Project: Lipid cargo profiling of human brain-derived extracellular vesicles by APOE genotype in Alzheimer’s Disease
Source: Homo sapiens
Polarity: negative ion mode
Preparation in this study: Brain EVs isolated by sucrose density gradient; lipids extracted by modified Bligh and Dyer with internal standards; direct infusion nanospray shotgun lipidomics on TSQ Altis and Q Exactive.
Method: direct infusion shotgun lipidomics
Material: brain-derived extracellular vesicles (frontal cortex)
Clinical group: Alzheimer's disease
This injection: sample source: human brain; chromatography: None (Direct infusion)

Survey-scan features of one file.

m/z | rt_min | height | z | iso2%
700.989 | 3.40 | 3.0e4 | - | -
701.532 | 3.43 | 1.1e5 | - | -
854.521 | 3.43 | 5.6e4 | - | -
750.503 | 3.43 | 4.1e4 | - | -
769.519 | 3.43 | 3.8e4 | - | -
624.954 | 3.44 | 3.3e4 | - | -
838.525 | 3.44 | 4.6e4 | - | -
631.509 | 3.44 | 3.3e4 | - | -
971.945 | 3.44 | 3.1e4 | - | -
736.406 | 3.44 | 2.7e4 | - | -
792.555 | 3.45 | 7.6e4 | - | -
878.669 | 3.45 | 4.8e4 | - | -
681.525 | 3.45 | 4.1e4 | - | -
975.786 | 3.45 | 3.3e4 | - | -
868.565 | 3.47 | 4.0e4 | - | -
744.955 | 3.47 | 3.6e4 | - | -
723.982 | 3.47 | 2.9e4 | - | -
792.557 | 3.48 | 7.2e4 | - | -
690.946 | 3.48 | 4.9e4 | - | -
830.630 | 3.48 | 4.4e4 | - | -
681.580 | 3.48 | 4.0e4 | - | -
871.951 | 3.48 | 3.9e4 | - | -
617.948 | 3.49 | 4.2e4 | - | -
820.934 | 3.50 | 5.6e4 | - | -
986.938 | 3.51 | 5.0e4 | - | -
693.446 | 3.51 | 4.0e4 | - | -
587.245 | 3.51 | 3.7e4 | - | -
756.519 | 3.51 | 2.8e4 | - | -
574.957 | 3.51 | 2.8e4 | - | -
968.946 | 3.53 | 9.2e4 | - | -
908.926 | 3.53 | 9.1e4 | - | -
958.922 | 3.53 | 8.6e4 | - | -
710.624 | 3.53 | 8.6e4 | - | -
925.927 | 3.53 | 7.6e4 | - | -
844.536 | 3.53 | 6.6e4 | - | -
853.509 | 3.53 | 6.1e4 | - | -
975.924 | 3.53 | 5.1e4 | - | -
858.929 | 3.53 | 5.0e4 | - | -
860.596 | 3.53 | 4.5e4 | - | -
631.509 | 3.53 | 4.5e4 | - | -
779.521 | 3.53 | 4.4e4 | - | -
769.519 | 3.53 | 4.3e4 | - | -
805.503 | 3.53 | 4.2e4 | - | -
902.547 | 3.53 | 4.2e4 | - | -
660.449 | 3.53 | 4.0e4 | - | -
790.940 | 3.53 | 4.0e4 | - | -
627.476 | 3.53 | 4.0e4 | - | -
752.534 | 3.53 | 4.0e4 | - | -
856.932 | 3.53 | 3.9e4 | - | -
729.545 | 3.53 | 3.9e4 | - | -
737.511 | 3.53 | 3.8e4 | - | -
771.518 | 3.53 | 3.8e4 | - | -
674.368 | 3.53 | 3.7e4 | - | -
715.004 | 3.53 | 3.7e4 | - | -
920.946 | 3.53 | 3.7e4 | - | -
614.529 | 3.53 | 3.6e4 | - | -
587.319 | 3.53 | 3.6e4 | - | -
890.687 | 3.53 | 3.5e4 | - | -
691.946 | 3.53 | 3.4e4 | - | -
595.388 | 3.53 | 3.2e4 | - | -
763.527 | 3.54 | 6.3e4 | - | -
914.586 | 3.54 | 6.1e4 | - | -
901.629 | 3.54 | 4.3e4 | - | -
830.551 | 3.54 | 4.0e4 | - | -
659.539 | 3.55 | 3.2e4 | - | -
814.526 | 3.58 | 4.7e4 | - | -
841.536 | 3.58 | 4.6e4 | - | -
890.934 | 3.58 | 3.7e4 | - | -
659.551 | 3.58 | 1.2e5 | - | -
794.569 | 3.58 | 1.1e5 | - | -
847.664 | 3.58 | 1.1e5 | - | -
852.506 | 3.58 | 9.9e4 | - | -
779.581 | 3.58 | 9.8e4 | 1 | -
835.628 | 3.58 | 9.6e4 | - | -
877.629 | 3.58 | 9.3e4 | - | -
743.544 | 3.58 | 9.2e4 | - | -
762.507 | 3.58 | 8.8e4 | - | -
754.576 | 3.58 | 7.2e4 | - | -
818.629 | 3.58 | 7.1e4 | - | -
859.535 | 3.58 | 6.9e4 | - | -
661.547 | 3.58 | 6.7e4 | - | -
833.649 | 3.58 | 4.5e4 | - | -
653.493 | 3.58 | 4.5e4 | - | -
935.670 | 3.58 | 4.4e4 | - | -
868.564 | 3.58 | 4.4e4 | - | -
784.508 | 3.58 | 4.3e4 | - | -
804.541 | 3.58 | 4.3e4 | - | -
866.521 | 3.58 | 4.2e4 | - | -
821.536 | 3.58 | 3.9e4 | - | -
819.554 | 3.58 | 3.6e4 | - | -
930.636 | 3.58 | 3.4e4 | - | -
807.537 | 3.58 | 3.2e4 | - | -
694.476 | 3.59 | 4.0e4 | - | -
900.527 | 3.59 | 3.3e4 | - | -
860.658 | 3.62 | 5.4e4 | - | -
793.559 | 3.62 | 3.5e4 | - | -
755.543 | 3.62 | 3.2e4 | - | -
798.566 | 3.63 | 6.5e4 | - | -
660.449 | 3.63 | 4.2e4 | - | -
704.962 | 3.63 | 2.6e4 | - | -
627.561 | 3.64 | 3.0e4 | - | -
625.945 | 3.64 | 4.4e4 | - | -
680.958 | 3.64 | 2.4e4 | - | -
767.939 | 3.65 | 4.0e4 | - | -
588.957 | 3.65 | 2.6e4 | - | -
624.954 | 3.67 | 4.2e4 | - | -
558.956 | 3.67 | 3.6e4 | - | -
567.951 | 3.67 | 3.1e4 | - | -
634.337 | 3.67 | 3.1e4 | - | -
603.477 | 3.67 | 2.8e4 | - | -
860.539 | 3.68 | 3.5e4 | - | -
744.955 | 3.68 | 3.1e4 | - | -
711.480 | 3.68 | 3.1e4 | 2 | -
560.455 | 3.69 | 4.0e4 | - | -
627.477 | 3.69 | 3.5e4 | - | -
814.525 | 3.69 | 3.5e4 | - | -
736.989 | 3.69 | 2.8e4 | - | -
659.539 | 3.69 | 2.8e4 | - | -
575.948 | 3.69 | 2.5e4 | - | -
853.510 | 3.71 | 5.0e4 | - | -
922.658 | 3.71 | 3.5e4 | - | -
942.810 | 3.72 | 1.2e5 | - | -
827.521 | 3.72 | 8.5e4 | - | -
854.502 | 3.72 | 5.0e4 | - | -
860.658 | 3.72 | 4.7e4 | - | -
842.549 | 3.72 | 4.5e4 | - | -
808.528 | 3.72 | 4.5e4 | - | -
630.552 | 3.72 | 4.5e4 | - | -
796.515 | 3.72 | 4.2e4 | - | -
594.342 | 3.72 | 3.9e4 | - | -
588.957 | 3.72 | 3.8e4 | - | -
614.529 | 3.72 | 3.6e4 | - | -
773.554 | 3.72 | 3.6e4 | - | -
658.573 | 3.72 | 3.5e4 | - | -
927.938 | 3.72 | 3.5e4 | - | -
752.851 | 3.72 | 3.4e4 | - | -
788.977 | 3.72 | 3.2e4 | - | -
751.005 | 3.72 | 3.1e4 | - | -
653.493 | 3.72 | 3.1e4 | - | -
556.305 | 3.72 | 3.0e4 | - | -
819.553 | 3.72 | 3.0e4 | - | -
723.480 | 3.73 | 4.4e4 | - | -
856.537 | 3.73 | 4.2e4 | - | -
734.943 | 3.73 | 4.1e4 | - | -
634.337 | 3.75 | 2.6e4 | - | -
729.545 | 3.78 | 3.5e4 | - | -
868.952 | 3.80 | 1.4e5 | - | -
763.570 | 3.80 | 1.3e5 | - | -
968.946 | 3.80 | 1.3e5 | - | -
759.942 | 3.80 | 1.3e5 | - | -
809.939 | 3.80 | 1.2e5 | - | -
574.479 | 3.80 | 1.1e5 | - | -
902.606 | 3.80 | 1.0e5 | - | -
854.936 | 3.80 | 1.0e5 | - | -
608.953 | 3.80 | 9.1e4 | - | -
693.446 | 3.80 | 8.8e4 | - | -
775.533 | 3.80 | 8.8e4 | - | -
667.945 | 3.80 | 8.3e4 | - | -
821.858 | 3.80 | 7.7e4 | - | -
710.448 | 3.80 | 7.6e4 | - | -
790.940 | 3.80 | 7.5e4 | - | -
758.935 | 3.80 | 7.2e4 | - | -
752.560 | 3.80 | 6.2e4 | - | -
659.539 | 3.80 | 5.9e4 | - | -
592.363 | 3.80 | 5.9e4 | - | -
757.504 | 3.80 | 5.5e4 | - | -
901.629 | 3.80 | 5.4e4 | - | -
890.934 | 3.80 | 5.4e4 | - | -
856.932 | 3.80 | 5.2e4 | - | -
562.315 | 3.80 | 5.2e4 | - | -
871.951 | 3.80 | 5.0e4 | - | -
574.958 | 3.80 | 4.8e4 | - | -
591.952 | 3.80 | 4.5e4 | - | -
674.368 | 3.80 | 4.3e4 | - | -
577.456 | 3.80 | 4.2e4 | - | -
859.934 | 3.82 | 6.7e4 | - | -
709.441 | 3.82 | 5.2e4 | - | -
844.949 | 3.82 | 4.9e4 | - | -
759.539 | 3.83 | 1.3e5 | - | -
684.608 | 3.83 | 1.3e5 | 1 | -
863.640 | 3.83 | 1.3e5 | - | -
901.547 | 3.83 | 1.3e5 | - | -
942.810 | 3.83 | 1.2e5 | - | -
850.525 | 3.83 | 1.2e5 | - | -
754.540 | 3.83 | 1.2e5 | - | -
803.564 | 3.83 | 1.1e5 | - | -
601.499 | 3.83 | 1.1e5 | - | -
619.417 | 3.83 | 1.1e5 | - | -
768.516 | 3.83 | 1.1e5 | - | -
817.537 | 3.83 | 1.0e5 | - | -
934.540 | 3.83 | 1.0e5 | - | -
822.529 | 3.83 | 1.0e5 | - | -
809.518 | 3.83 | 9.8e4 | - | -
882.514 | 3.83 | 9.8e4 | - | -
837.583 | 3.83 | 9.8e4 | - | -
723.498 | 3.83 | 9.6e4 | - | -
844.608 | 3.83 | 9.5e4 | - | -
564.331 | 3.83 | 9.4e4 | - | -
796.515 | 3.83 | 9.2e4 | - | -
858.626 | 3.83 | 9.1e4 | - | -
636.352 | 3.83 | 8.7e4 | - | -
743.443 | 3.83 | 8.6e4 | - | -
975.923 | 3.83 | 8.5e4 | 1 | -
610.452 | 3.83 | 8.4e4 | - | -
819.537 | 3.83 | 8.2e4 | - | -
715.004 | 3.83 | 8.0e4 | - | -
812.581 | 3.83 | 7.7e4 | - | -
780.517 | 3.83 | 7.6e4 | - | -
717.528 | 3.83 | 7.5e4 | - | -
727.529 | 3.83 | 7.5e4 | - | -
776.438 | 3.83 | 7.2e4 | - | -
711.981 | 3.83 | 7.2e4 | - | -
681.504 | 3.83 | 6.8e4 | - | -
558.956 | 3.83 | 6.6e4 | - | -
659.520 | 3.83 | 6.5e4 | - | -
844.534 | 3.83 | 6.3e4 | - | -
821.518 | 3.83 | 6.2e4 | - | -
866.521 | 3.83 | 6.0e4 | - | -
807.504 | 3.83 | 6.0e4 | - | -
935.671 | 3.83 | 5.9e4 | - | -
827.564 | 3.83 | 5.6e4 | - | -
660.554 | 3.83 | 5.5e4 | - | -
594.380 | 3.83 | 5.5e4 | - | -
902.936 | 3.83 | 5.5e4 | - | -
736.990 | 3.83 | 5.4e4 | - | -
750.503 | 3.83 | 5.4e4 | - | -
641.949 | 3.83 | 5.3e4 | - | -
866.660 | 3.83 | 5.2e4 | - | -
595.388 | 3.83 | 5.1e4 | - | -
856.536 | 3.83 | 5.0e4 | - | -
839.642 | 3.83 | 5.0e4 | - | -
808.511 | 3.83 | 5.0e4 | - | -
627.477 | 3.83 | 4.9e4 | - | -
729.545 | 3.83 | 4.8e4 | - | -
802.960 | 3.83 | 4.7e4 | - | -
889.673 | 3.84 | 1.2e5 | - | -
723.982 | 3.84 | 4.8e4 | - | -
567.951 | 3.85 | 5.5e4 | - | -
575.482 | 3.85 | 5.2e4 | - | -
631.508 | 3.85 | 4.5e4 | - | -
658.950 | 3.85 | 4.2e4 | - | -
779.522 | 3.85 | 3.9e4 | - | -
653.492 | 3.85 | 3.7e4 | - | -
627.561 | 3.86 | 3.4e4 | - | -
686.859 | 3.87 | 2.2e4 | - | -
920.946 | 3.88 | 3.1e4 | - | -
865.504 | 3.88 | 2.7e4 | - | -
737.511 | 3.88 | 2.6e4 | - | -
699.982 | 3.89 | 3.5e4 | - | -
620.946 | 3.89 | 2.8e4 | - | -
715.004 | 3.95 | 4.4e4 | - | -
566.955 | 3.97 | 4.6e4 | - | -
